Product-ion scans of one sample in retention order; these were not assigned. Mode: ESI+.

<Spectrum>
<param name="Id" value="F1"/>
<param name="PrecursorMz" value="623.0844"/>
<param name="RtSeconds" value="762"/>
<m_z>289.978 394.015 414.022 416.024 456.042 476.050 478.042 540.070 541.082 558.085</m_z>
<int>107 216 193 133 183 286 249 999 108 275</int>
</Spectrum>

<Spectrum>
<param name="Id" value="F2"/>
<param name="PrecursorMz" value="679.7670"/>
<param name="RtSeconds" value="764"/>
<m_z>340.397 341.398 373.085 495.325 496.331 551.395 607.465 608.461 663.532 664.531</m_z>
<int>999 191 205 198 56 176 119 68 103 59</int>
</Spectrum>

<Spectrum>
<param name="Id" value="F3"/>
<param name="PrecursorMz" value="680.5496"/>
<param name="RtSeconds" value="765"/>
<m_z>340.395 341.400 373.083 495.323 496.326 551.394 552.393 607.465 608.464 663.539</m_z>
<int>999 205 136 300 77 277 121 258 99 121</int>
</Spectrum>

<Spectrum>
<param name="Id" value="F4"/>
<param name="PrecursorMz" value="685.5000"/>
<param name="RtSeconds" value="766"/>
<m_z>329.113 340.400 341.407 356.060 495.328 496.321 497.343 553.400 665.529 683.589</m_z>
<int>776 607 464 348 357 387 404 999 860 392</int>
</Spectrum>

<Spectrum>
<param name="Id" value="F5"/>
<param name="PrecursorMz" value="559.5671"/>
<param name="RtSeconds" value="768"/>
<m_z>161.012 165.188 194.049 198.054 325.365 329.116 347.150 351.098 373.087 557.545</m_z>
<int>594 639 999 845 771 685 673 685 611 594</int>
</Spectrum>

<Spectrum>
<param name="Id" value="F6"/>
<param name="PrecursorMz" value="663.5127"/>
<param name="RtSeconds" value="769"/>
<m_z>109.115 194.046 383.185 439.254 440.252 495.322 496.329 551.379 552.392 607.472</m_z>
<int>91 113 88 254 85 999 292 303 105 193</int>
</Spectrum>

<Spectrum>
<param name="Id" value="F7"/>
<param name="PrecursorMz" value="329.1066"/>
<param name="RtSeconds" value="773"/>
<m_z>109.103 172.063 180.047 198.060 199.064 252.060 284.181 286.250 287.053 287.112</m_z>
<int>95 236 142 999 80 79 79 79 76 276</int>
</Spectrum>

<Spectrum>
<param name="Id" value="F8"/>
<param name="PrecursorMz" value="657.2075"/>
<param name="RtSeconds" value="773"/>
<m_z>180.047 194.046 291.069 329.114 333.085 334.090 351.102 352.107 353.110 373.073</m_z>
<int>72 999 39 70 264 52 923 123 63 40</int>
</Spectrum>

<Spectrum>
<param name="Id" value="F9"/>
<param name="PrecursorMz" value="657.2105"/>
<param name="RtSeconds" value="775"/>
<m_z>194.045 195.048 201.048 329.116 333.090 351.099 351.159 352.109 353.107 373.082</m_z>
<int>999 51 47 71 171 890 35 130 49 44</int>
</Spectrum>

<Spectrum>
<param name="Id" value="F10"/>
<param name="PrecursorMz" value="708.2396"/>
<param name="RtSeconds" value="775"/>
<m_z>223.084 224.090 225.084 299.092 300.094 355.116 356.117 357.109 358.115 708.249</m_z>
<int>339 289 319 318 343 424 444 999 411 864</int>
</Spectrum>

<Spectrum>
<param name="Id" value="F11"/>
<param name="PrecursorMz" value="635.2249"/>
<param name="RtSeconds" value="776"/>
<m_z>172.060 180.047 198.059 287.099 329.115 330.118 331.114</m_z>
<int>93 116 262 37 999 158 44</int>
</Spectrum>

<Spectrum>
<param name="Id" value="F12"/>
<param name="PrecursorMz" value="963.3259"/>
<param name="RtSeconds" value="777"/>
<m_z>194.040 329.106 333.090 334.091 351.100 352.105 353.099 354.102 373.080 657.244</m_z>
<int>163 39 42 24 999 140 43 21 30 42</int>
</Spectrum>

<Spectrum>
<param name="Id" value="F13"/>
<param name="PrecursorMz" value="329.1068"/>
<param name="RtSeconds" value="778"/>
<m_z>156.039 172.056 173.059 180.046 196.058 198.059 241.086 242.076 287.100 327.227</m_z>
<int>72 296 48 266 62 999 51 62 225 69</int>
</Spectrum>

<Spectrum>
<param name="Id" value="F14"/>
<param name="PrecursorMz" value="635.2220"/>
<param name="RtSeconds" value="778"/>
<m_z>172.060 180.048 198.058 287.098 329.115 330.118 331.112</m_z>
<int>134 130 226 31 999 151 49</int>
</Spectrum>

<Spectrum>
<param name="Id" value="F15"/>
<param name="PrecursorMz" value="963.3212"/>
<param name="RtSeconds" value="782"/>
<m_z>194.044 329.111 333.083 351.100 352.102 353.096 657.236</m_z>
<int>118 23 51 999 126 68 53</int>
</Spectrum>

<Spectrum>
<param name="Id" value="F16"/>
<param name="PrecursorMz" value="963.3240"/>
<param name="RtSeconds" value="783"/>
<m_z>194.046 195.049 329.118 333.093 351.101 352.101 353.099 369.115 373.102 657.228</m_z>
<int>136 37 47 28 999 151 61 24 23 52</int>
</Spectrum>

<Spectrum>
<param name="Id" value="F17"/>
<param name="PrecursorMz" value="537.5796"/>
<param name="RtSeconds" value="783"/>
<m_z>97.115 185.027 194.043 281.324 282.313 283.311 285.087 299.342 336.235 520.197</m_z>
<int>49 40 104 142 999 119 46 100 40 39</int>
</Spectrum>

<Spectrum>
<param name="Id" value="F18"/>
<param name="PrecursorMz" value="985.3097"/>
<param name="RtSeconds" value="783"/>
<m_z>194.046 329.109 351.100 367.076 373.083 374.086 375.079 679.206 680.205 681.209</m_z>
<int>40 100 42 30 999 147 73 319 70 44</int>
</Spectrum>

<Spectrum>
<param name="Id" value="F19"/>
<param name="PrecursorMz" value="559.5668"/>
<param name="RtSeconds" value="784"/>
<m_z>123.126 124.103 180.046 194.043 209.097 329.116 333.087 351.092 373.099 557.520</m_z>
<int>220 162 182 999 195 257 202 254 171 210</int>
</Spectrum>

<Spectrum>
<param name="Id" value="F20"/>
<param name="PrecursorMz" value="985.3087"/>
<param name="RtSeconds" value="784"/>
<m_z>194.044 239.117 329.115 351.097 373.083 374.091 375.089 679.204 680.203 723.174</m_z>
<int>33 35 98 74 999 194 56 237 66 51</int>
</Spectrum>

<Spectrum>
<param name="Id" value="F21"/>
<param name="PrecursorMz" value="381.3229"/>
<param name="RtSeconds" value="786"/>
<m_z>126.106 182.130 234.136 236.147 263.169 291.204 336.261 338.270 340.392 381.328</m_z>
<int>162 86 420 118 89 572 509 109 111 999</int>
</Spectrum>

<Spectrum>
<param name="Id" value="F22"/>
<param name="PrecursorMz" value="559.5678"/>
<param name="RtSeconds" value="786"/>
<m_z>194.043 195.125 197.096 329.116 351.098 354.079 373.076 399.347 557.457 559.572</m_z>
<int>333 53 51 251 73 56 70 56 63 999</int>
</Spectrum>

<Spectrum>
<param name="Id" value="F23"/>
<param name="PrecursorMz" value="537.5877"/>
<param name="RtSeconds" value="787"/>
<m_z>177.128 194.042 197.105 263.127 281.326 282.309 283.316 299.338 351.101 461.316</m_z>
<int>47 103 52 49 147 999 238 213 68 49</int>
</Spectrum>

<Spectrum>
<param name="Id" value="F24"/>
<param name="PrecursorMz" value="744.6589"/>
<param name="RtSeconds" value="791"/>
<m_z>95.097 109.116 171.084 177.072 197.101 198.107 237.133 329.108 373.078 742.635</m_z>
<int>102 125 100 98 999 112 99 218 107 105</int>
</Spectrum>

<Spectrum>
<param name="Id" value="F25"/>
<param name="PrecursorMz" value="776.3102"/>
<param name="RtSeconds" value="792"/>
<m_z>197.106 223.090 285.045 299.094 355.106 356.107 357.111 359.072 360.060 429.134</m_z>
<int>171 200 216 503 999 177 211 350 193 190</int>
</Spectrum>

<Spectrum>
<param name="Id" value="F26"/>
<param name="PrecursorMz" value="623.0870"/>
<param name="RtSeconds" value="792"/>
<m_z>194.040 269.962 394.013 414.020 416.025 456.039 476.041 478.041 540.066 558.074</m_z>
<int>113 102 130 281 142 141 187 461 999 184</int>
</Spectrum>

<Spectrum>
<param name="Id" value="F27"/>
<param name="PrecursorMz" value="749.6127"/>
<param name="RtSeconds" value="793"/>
<m_z>101.078 177.112 180.039 198.103 230.221 237.142 329.115 363.224 373.076 443.234</m_z>
<int>634 452 375 628 341 442 999 469 459 459</int>
</Spectrum>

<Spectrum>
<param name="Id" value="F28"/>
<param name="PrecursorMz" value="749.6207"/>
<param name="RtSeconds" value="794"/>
<m_z>143.138 194.045 197.106 329.113 351.098 357.212 358.183 373.103 442.179 749.631</m_z>
<int>51 92 73 66 78 52 61 99 59 999</int>
</Spectrum>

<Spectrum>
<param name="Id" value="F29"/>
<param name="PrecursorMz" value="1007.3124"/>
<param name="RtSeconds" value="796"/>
<m_z>329.114 333.090 351.097 352.098 373.082 544.128 545.137 701.193 702.194 703.200</m_z>
<int>68 64 142 68 89 269 65 999 335 158</int>
</Spectrum>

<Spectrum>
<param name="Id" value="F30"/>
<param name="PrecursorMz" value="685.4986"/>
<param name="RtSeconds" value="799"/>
<m_z>117.106 194.051 329.104 355.108 373.078 552.393 553.351 609.460 665.554 682.569</m_z>
<int>620 757 695 664 999 757 784 787 836 612</int>
</Spectrum>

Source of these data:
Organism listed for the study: Colostethus panamansis
Instrument: maXis
Sample: medium: R2A broth; extract: ethyl acetate; setting: dorsal skin
Study: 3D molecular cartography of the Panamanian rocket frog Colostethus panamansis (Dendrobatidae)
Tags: Colostethus panamansis, 3D molecular cartography, skin-associated bacteria
